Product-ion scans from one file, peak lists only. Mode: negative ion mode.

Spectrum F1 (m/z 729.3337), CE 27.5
60.9931 18
61.9883 8
88.0041 2
88.9880 100
89.0244 11
119.0504 6
150.0321 4
163.0400 9
165.0555 3
201.1131 2

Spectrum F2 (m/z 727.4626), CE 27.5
59.0137 4
61.9883 16
71.0138 4
78.9590 3
89.0245 2
101.0243 3
152.9959 3
165.1283 7
183.1389 53
184.1421 3
209.1180 3
227.1283 3
253.0923 6
281.2483 100
282.2518 10
295.2270 2
463.2198 2
727.4634 71

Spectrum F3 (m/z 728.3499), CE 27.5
61.9883 100

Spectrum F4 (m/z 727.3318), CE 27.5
59.0139 3
61.9883 21
71.0136 4
96.9601 3
101.0245 3
125.0245 8
137.0245 3
150.0315 3
201.1130 30
209.1181 100
210.1218 6
227.1290 27
235.0820 6
253.0938 9
289.0713 8
437.2029 4
445.2080 15
727.3325 25

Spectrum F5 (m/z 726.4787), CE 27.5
61.9883 100
78.9590 8
152.9959 4

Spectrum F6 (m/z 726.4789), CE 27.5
61.9883 100
78.9591 6
152.9957 3
255.2332 2
281.2483 3

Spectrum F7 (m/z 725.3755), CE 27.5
59.0138 11
69.0346 3
71.0139 3
101.0244 2
167.1071 4
179.1443 4
195.1390 12
197.1183 9
205.1230 10
223.1339 100
224.1370 7
235.0818 2
253.0930 5
309.2066 3
441.2128 2
459.2238 15
665.3596 2

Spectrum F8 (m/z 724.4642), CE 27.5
61.9883 100
78.9591 5
152.9958 3
255.2326 3

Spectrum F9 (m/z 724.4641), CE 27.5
61.9883 100
78.9590 7
152.9961 2
171.1026 5
241.0123 2
255.2328 7

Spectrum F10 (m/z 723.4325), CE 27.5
59.0138 4
61.9883 3
71.0138 3
89.0245 2
101.0244 3
183.1390 6
195.1389 5
209.1183 9
211.1339 100
212.1373 7
223.1339 3
235.0823 3
253.0928 13
275.2015 4
277.2172 5
293.2122 59
294.2159 6
447.2240 4

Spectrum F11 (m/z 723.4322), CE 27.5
59.0138 3
71.0137 2
89.0243 2
101.0244 3
183.1389 6
195.1390 5
209.1183 7
211.1338 100
212.1373 7
223.1339 3
235.0825 3
253.0928 14
275.2013 5
277.2166 4
293.2121 59
294.2156 7
447.2236 4

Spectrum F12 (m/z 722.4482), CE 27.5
61.9883 100
78.9591 2

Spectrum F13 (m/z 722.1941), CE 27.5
108.0217 8
109.0297 2
138.0197 100
139.0233 3
289.0718 5
432.1142 23
433.1174 3

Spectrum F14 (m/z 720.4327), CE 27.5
59.0138 5
61.9883 100

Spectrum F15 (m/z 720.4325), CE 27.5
61.9883 100
255.2323 2

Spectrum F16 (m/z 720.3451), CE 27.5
61.9883 100

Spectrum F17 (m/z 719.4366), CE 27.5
59.0137 8
61.9883 11
71.0137 4
101.0244 3
167.1076 2
195.1390 7
205.1232 7
223.1338 69
224.1372 4
235.0821 5
253.0926 10
255.2335 2
277.2170 100
278.2205 9
459.2221 4

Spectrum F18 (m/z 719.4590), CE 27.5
59.0137 4
61.9883 31
71.0137 3
99.0086 2
101.0243 3
201.1132 20
209.1183 40
210.1218 3
223.1332 2
227.1293 6
235.0824 9
253.0932 9
255.2329 100
256.2363 15
257.2395 2
277.2180 2

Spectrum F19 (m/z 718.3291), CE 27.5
61.9883 100

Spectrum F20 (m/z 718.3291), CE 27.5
61.9883 100

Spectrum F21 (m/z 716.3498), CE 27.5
61.9883 100
171.1028 3

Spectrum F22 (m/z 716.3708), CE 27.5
61.9883 100

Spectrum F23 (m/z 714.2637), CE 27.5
61.9883 100
255.2333 2

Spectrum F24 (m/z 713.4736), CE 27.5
81.0343 1
83.0503 1
277.3339 1
677.4951 4
713.4732 100

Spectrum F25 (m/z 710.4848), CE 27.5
61.9883 100
80.9652 5

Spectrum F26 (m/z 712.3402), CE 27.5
61.9883 100

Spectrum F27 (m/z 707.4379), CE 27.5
59.0139 2
71.0139 2
78.9590 3
152.9958 4
183.1390 6
193.1232 2
211.1338 100
212.1370 7
253.0926 7
277.2170 55
278.2200 6
447.2232 3

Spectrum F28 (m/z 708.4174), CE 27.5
61.9883 100

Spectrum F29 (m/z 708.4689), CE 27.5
61.9883 100

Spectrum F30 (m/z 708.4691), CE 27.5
61.9883 100
80.9653 3
279.2330 3

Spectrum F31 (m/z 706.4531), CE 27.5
61.9883 100

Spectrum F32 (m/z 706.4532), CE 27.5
61.9883 100

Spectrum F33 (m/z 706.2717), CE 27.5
61.9883 100
643.2764 7

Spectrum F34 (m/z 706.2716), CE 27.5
61.9883 100
643.2755 6

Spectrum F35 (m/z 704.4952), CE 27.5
61.9883 100

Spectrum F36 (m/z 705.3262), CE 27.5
59.0138 2
61.9883 100
71.0138 9
171.1030 5
199.1346 3
207.1031 5
209.1182 9
211.1341 7
223.1338 7
225.1135 7
227.1299 3
253.0936 2
673.3428 4
705.3350 5

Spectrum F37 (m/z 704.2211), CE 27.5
61.9883 100

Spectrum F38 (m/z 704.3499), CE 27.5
61.9883 100

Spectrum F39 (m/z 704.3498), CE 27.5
61.9883 100

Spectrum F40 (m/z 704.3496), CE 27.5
61.9883 100

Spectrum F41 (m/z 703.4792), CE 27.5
59.0138 100
91.0402 2
255.2338 3
256.2362 3
293.2124 29
294.2148 3

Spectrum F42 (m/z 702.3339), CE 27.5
61.9883 100

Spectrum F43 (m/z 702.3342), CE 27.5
61.9883 100

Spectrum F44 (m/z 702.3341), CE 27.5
61.9883 100

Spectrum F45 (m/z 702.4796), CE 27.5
61.9883 100
78.9592 2
255.2330 7
256.2361 5
295.2276 6
296.2313 6
702.4814 5

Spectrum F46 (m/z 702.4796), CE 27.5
61.9883 100
78.9591 12
152.9959 5
255.2329 11
256.2363 6
295.2274 4
296.2307 3

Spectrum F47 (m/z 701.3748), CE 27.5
59.0138 7
61.9883 4
71.0137 2
171.1024 7
172.1059 3
183.1389 7
211.1338 100
212.1373 6
253.0925 5
255.2326 4
295.2279 3
447.2234 7

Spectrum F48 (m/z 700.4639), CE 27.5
61.9883 100

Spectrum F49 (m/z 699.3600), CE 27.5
59.0138 5
61.9883 100
71.0139 3
101.0247 2
171.1027 32
197.1185 4
209.1180 4
211.1343 2
233.1551 4
253.0923 4
255.2340 2
291.1960 6
293.2131 2
309.2069 11
385.2404 2
621.3276 13
622.3327 3
639.3367 2

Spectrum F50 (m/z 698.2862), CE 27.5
61.9883 100
255.2327 4

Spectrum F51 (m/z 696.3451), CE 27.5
61.9883 100
171.1026 2

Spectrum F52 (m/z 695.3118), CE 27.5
59.0138 100
78.9591 12
695.3102 53

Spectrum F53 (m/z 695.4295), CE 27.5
59.0139 10
61.9883 100
78.9590 31
96.9434 7
152.9958 29
221.1188 9
223.1346 10
255.2327 35
267.2330 17
279.2327 36
281.2483 10
415.2245 9
502.8373 9
689.2840 9

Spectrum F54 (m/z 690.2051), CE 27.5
61.9883 34
71.0138 4
78.9590 5
152.9957 2
171.1028 3
209.1181 10
452.1478 3
481.1475 5
495.1678 11
496.1702 3
551.1940 32
552.1966 7
554.1881 2
586.1682 3
595.1827 4
627.2095 100
628.2122 26
630.2128 4

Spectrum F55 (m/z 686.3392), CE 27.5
61.9883 100

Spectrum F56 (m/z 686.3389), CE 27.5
61.9883 100

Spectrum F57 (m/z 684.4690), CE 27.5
59.0136 2
61.9883 100
78.9591 11
110.9852 6
152.9959 4
167.0108 2
255.2328 21
256.2362 9
277.2168 23
278.2203 17
279.2333 22
281.2484 6
449.2643 3
684.4669 5

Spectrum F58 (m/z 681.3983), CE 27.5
61.9884 64
79.9918 65
85.8751 50
102.0786 55
131.9355 53
255.2327 100
353.2451 54
407.3542 49

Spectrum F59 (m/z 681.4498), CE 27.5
55.0208 49
61.9883 100
127.1401 52
428.3100 67
476.8246 65
505.3009 69
643.0182 66
657.1935 62

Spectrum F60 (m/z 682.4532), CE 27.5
61.9883 100
255.2324 3
277.2170 7

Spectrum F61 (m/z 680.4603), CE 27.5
61.9883 100

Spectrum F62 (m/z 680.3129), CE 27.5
61.9883 100

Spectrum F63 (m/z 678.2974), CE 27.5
61.9883 100
171.1032 2

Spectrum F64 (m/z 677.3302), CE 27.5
61.9883 100
211.1342 14
447.2257 2
623.3443 6
677.3386 5

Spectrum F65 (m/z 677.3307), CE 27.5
61.9883 100
75.0086 4
89.0245 4
123.0451 5
171.1029 4
211.1339 41
229.1672 4
265.7105 4
296.2434 4
395.9279 4
447.2244 6
480.5609 4
623.3437 13
677.3386 10

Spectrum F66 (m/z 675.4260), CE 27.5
59.0138 100
61.9883 4
309.2065 2

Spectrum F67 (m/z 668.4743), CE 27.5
52.9786 4
56.9524 3
61.9883 100
78.9589 4
85.0177 3
120.9190 3
135.1656 4
152.9960 8
158.0703 4
164.9227 3
255.2341 5
527.4980 4

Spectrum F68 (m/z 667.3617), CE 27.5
59.0137 4
61.9882 8
78.9591 18
110.9853 13
167.0115 5
167.1075 3
171.1025 13
195.1391 15
205.1234 11
223.1338 100
224.1372 7
275.2018 4
277.2167 8
293.2123 76
294.2147 6
391.1526 5
461.2319 8
667.3615 36

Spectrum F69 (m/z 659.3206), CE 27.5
61.9883 100
78.9591 29
89.9779 5
129.9072 5
152.9959 15
209.1184 24
211.1333 6
255.2346 7
295.2265 7
363.1192 7
481.7949 6
623.3410 9

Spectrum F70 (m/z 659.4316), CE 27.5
59.0138 100
61.9883 6
78.9590 4
152.9963 2

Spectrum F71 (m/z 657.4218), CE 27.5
59.0138 4
61.9883 9
71.0138 4
149.0607 6
150.0686 48
163.0764 10
164.0845 5
179.1077 21
183.1391 5
209.1182 51
211.1339 72
212.1372 5
227.1286 9
253.0927 6
480.3453 10
494.3607 6
495.3688 100
496.3721 13

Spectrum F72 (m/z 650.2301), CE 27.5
61.9883 100

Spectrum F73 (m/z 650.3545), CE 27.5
61.9883 100

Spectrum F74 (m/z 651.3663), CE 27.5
69.0345 3
78.9591 25
110.9853 17
152.9959 3
167.0117 7
167.1075 4
179.1441 3
195.1389 9
205.1235 8
223.1340 88
224.1369 5
255.2331 7
277.2172 100
278.2208 8
373.1405 4
391.1519 4
445.2358 6
651.3695 19

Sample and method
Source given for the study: Saraca dives
Mass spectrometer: Q Exactive
Study: Reference metabolome of Saraca dives, several tissues, redundant spectra removed
